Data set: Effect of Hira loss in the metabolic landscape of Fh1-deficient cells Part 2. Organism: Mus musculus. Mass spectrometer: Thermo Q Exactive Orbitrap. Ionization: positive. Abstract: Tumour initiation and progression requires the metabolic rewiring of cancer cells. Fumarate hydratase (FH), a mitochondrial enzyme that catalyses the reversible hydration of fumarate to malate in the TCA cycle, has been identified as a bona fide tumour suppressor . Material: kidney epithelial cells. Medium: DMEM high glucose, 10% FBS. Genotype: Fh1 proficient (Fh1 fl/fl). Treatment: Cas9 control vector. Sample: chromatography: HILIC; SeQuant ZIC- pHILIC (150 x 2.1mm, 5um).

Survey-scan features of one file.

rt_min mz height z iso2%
0.71 171.113 6.5e6 - -
1.16 762.528 2.1e6 1 38
1.16 788.542 1.9e6 1 -
1.18 84.508 1.8e6 - -
1.20 674.462 5.0e6 1 9
1.20 724.527 2.4e6 1 -
1.20 748.525 2.3e6 1 -
1.20 726.541 1.4e6 1 -
1.22 812.614 1.1e7 1 -
1.22 792.587 9.2e6 1 -
1.22 834.599 9.1e6 1 -
1.22 796.618 6.8e6 1 -
1.22 832.584 6.5e6 1 -
1.22 836.614 5.7e6 1 -
1.22 820.617 3.7e6 1 -
1.22 818.603 3.5e6 1 -
1.22 81.394 3.4e6 - -
1.22 750.541 3.4e6 1 -
1.22 768.552 3.2e6 1 -
1.22 770.567 2.6e6 1 -
1.22 81.393 2.0e6 - -
1.22 766.535 2.0e6 1 -
1.22 719.467 1.9e6 2 -
1.22 631.414 1.9e6 - -
1.22 822.634 1.8e6 1 -
1.22 697.452 1.6e6 2 -
1.22 740.558 1.6e6 1 -
1.22 741.478 1.6e6 2 -
1.22 763.491 1.5e6 2 -
1.22 536.165 1.5e6 - -
1.24 732.553 1.3e8 1 13
1.24 758.568 1.2e8 1 -
1.24 760.583 1.1e8 1 12
1.24 391.284 9.8e7 1 4
1.24 786.599 8.4e7 1 23
1.24 784.584 3.4e7 1 -
1.24 782.568 2.5e7 1 -
1.24 756.553 2.4e7 1 -
1.24 808.583 2.4e7 1 -
1.24 810.599 2.3e7 1 -
1.24 746.604 1.6e7 1 13
1.24 806.568 1.3e7 1 -
1.24 768.589 1.2e7 1 -
1.24 770.604 9.5e6 1 -
1.24 780.553 8.7e6 1 -
1.24 772.583 7.4e6 1 -
1.24 744.553 6.9e6 1 -
1.24 766.573 6.1e6 1 -
1.24 716.558 6.0e6 1 -
1.24 742.573 5.1e6 1 -
1.24 774.597 3.4e6 1 -
1.24 678.506 2.9e6 1 -
1.24 752.557 2.4e6 1 -
1.24 84.283 2.2e6 - -
1.24 798.596 2.1e6 1 -
1.24 796.582 1.8e6 1 -
1.24 692.557 1.7e6 1 -
1.24 742.536 1.4e6 1 -
1.26 730.537 5.1e7 1 -
1.26 704.522 2.8e7 1 -
1.26 718.573 1.9e7 1 11
1.26 744.589 1.7e7 1 -
1.26 794.604 1.4e7 1 -
1.26 149.023 1.4e7 1 -
1.26 706.537 1.2e7 1 13
1.26 746.568 1.1e7 1 13
1.26 718.537 5.9e6 1 28
1.26 772.619 5.6e6 1 20
1.26 728.522 5.1e6 1 -
1.26 754.537 4.9e6 1 -
1.26 702.507 3.6e6 1 -
1.26 84.285 3.5e6 - -
1.26 84.509 3.1e6 - -
1.26 790.574 2.2e6 1 -
1.26 804.554 2.2e6 1 -
1.26 778.536 2.0e6 1 -
1.26 87.399 2.0e6 - -
1.26 694.421 2.0e6 2 -
1.26 716.522 1.8e6 1 -
1.28 703.574 1.3e7 1 12
1.28 701.558 5.3e6 1 -
1.28 690.542 3.4e6 1 -
1.28 184.073 1.7e6 - -
1.30 279.159 4.2e6 1 -
1.30 190.050 2.5e6 - -
1.30 584.356 2.5e6 2 -
1.30 628.382 2.0e6 2 -
1.32 606.369 2.4e6 2 -
1.32 650.395 2.2e6 2 -
1.32 675.543 1.8e6 1 -
1.32 540.330 1.7e6 - -
1.32 672.408 1.7e6 2 -
1.34 434.384 3.6e6 1 -
1.34 416.291 2.6e6 - -
1.36 408.368 6.1e6 1 -
1.36 391.341 3.3e6 1 -
1.36 246.152 2.1e6 1 -
1.38 397.258 2.4e7 1 4
1.38 267.122 6.9e6 1 -
1.38 323.185 2.7e6 1 -
1.38 259.169 1.6e6 - -
1.38 395.242 1.6e6 1 -
1.41 414.285 7.6e7 1 -
1.41 341.196 2.6e7 1 3
1.41 285.133 1.0e7 1 -
1.41 524.371 5.0e6 1 7
1.41 562.343 1.9e6 2 -
1.41 255.159 1.6e6 - -
1.41 272.185 1.5e6 - -
1.43 163.075 3.8e6 1 -
1.43 604.353 3.6e6 1 -
1.43 358.222 3.1e6 1 -
1.43 309.227 2.9e6 1 -
1.43 235.154 2.8e6 - -
1.43 648.380 2.8e6 1 -
1.43 83.060 2.4e6 - -
1.43 692.406 2.4e6 1 -
1.43 101.060 1.7e6 - -
1.43 183.078 1.7e6 - -
1.43 431.094 1.6e6 1 -
1.45 522.355 7.0e6 1 -
1.45 207.159 4.3e6 1 10
1.45 560.327 3.7e6 1 -
1.45 239.128 3.1e6 1 -
1.45 376.175 2.7e6 1 -
1.45 192.138 2.6e6 - -
1.45 520.333 1.6e6 1 -
1.47 251.185 1.2e7 1 -
1.47 496.340 1.1e7 1 5
1.47 516.301 3.3e6 1 -
1.47 476.306 1.8e6 1 -
1.47 482.360 1.4e6 1 -
1.49 494.324 3.6e6 1 -
1.49 432.280 2.4e6 1 -
1.49 191.128 1.5e6 - -
1.51 388.254 3.5e6 1 -
1.51 472.275 2.9e6 1 -
1.51 428.249 2.3e6 - -
1.51 179.128 2.2e6 - -
1.51 468.308 1.5e6 1 -
1.53 193.143 1.4e7 1 -
1.53 344.228 6.8e6 1 -
1.53 210.170 2.9e6 - -
1.53 343.295 2.2e6 1 -
1.53 384.223 1.8e6 - -
1.53 117.091 1.5e6 - -
1.55 239.149 1.5e7 1 -
1.55 300.202 1.0e7 1 -
1.55 190.090 9.8e6 1 -
1.55 256.175 5.6e6 - -
1.55 239.139 4.8e6 1 -
1.55 283.175 4.0e6 - -
1.55 270.155 2.5e6 - -
1.55 314.181 2.4e6 - -
1.55 253.128 2.1e6 - -
1.55 165.112 2.0e6 - -
1.55 358.207 1.8e6 - -
1.57 176.074 3.3e7 - -
1.57 195.123 8.4e6 - -
1.57 229.155 1.7e6 - -
1.59 185.097 1.2e7 1 -
1.59 144.065 3.9e6 - -
1.59 246.170 2.6e6 1 -
1.59 123.096 2.1e6 1 -
1.61 110.065 8.4e6 - -
1.64 369.351 2.7e6 1 -
1.64 151.096 2.2e6 1 -
1.66 171.113 1.8e7 1 -
1.66 190.107 5.9e6 1 -
1.66 273.091 4.6e6 1 -
1.66 148.043 2.0e6 - -
1.68 146.027 1.2e7 1 4
1.70 220.118 4.3e7 1 1
1.70 232.154 2.0e7 1 -
1.70 242.100 2.4e6 1 -
1.70 300.289 2.2e6 - -
1.72 298.097 9.1e6 1 4
1.72 355.063 2.1e6 1 -
1.74 198.087 4.1e6 1 2
1.74 134.081 4.0e6 1 -
1.78 212.095 1.1e8 1 4
1.78 104.071 6.4e6 1 -
1.78 114.091 2.3e6 - -
1.80 194.085 7.1e6 1 -
1.85 234.077 4.8e6 - -
1.87 218.138 5.3e6 1 -
1.87 146.165 3.0e6 1 -
1.87 114.091 1.7e6 - -
1.99 185.128 1.7e6 - -
2.12 123.055 1.1e7 1 -
2.25 170.081 8.8e6 - -
2.60 124.087 2.8e7 1 -
2.60 144.982 1.6e6 - -
2.60 302.305 1.5e6 1 -
2.62 134.081 7.1e6 1 -
2.62 496.340 3.5e6 1 -
2.65 298.097 8.1e7 1 4
2.65 239.139 1.5e7 1 -
2.65 176.074 1.2e7 - -
2.65 118.086 1.2e7 1 -
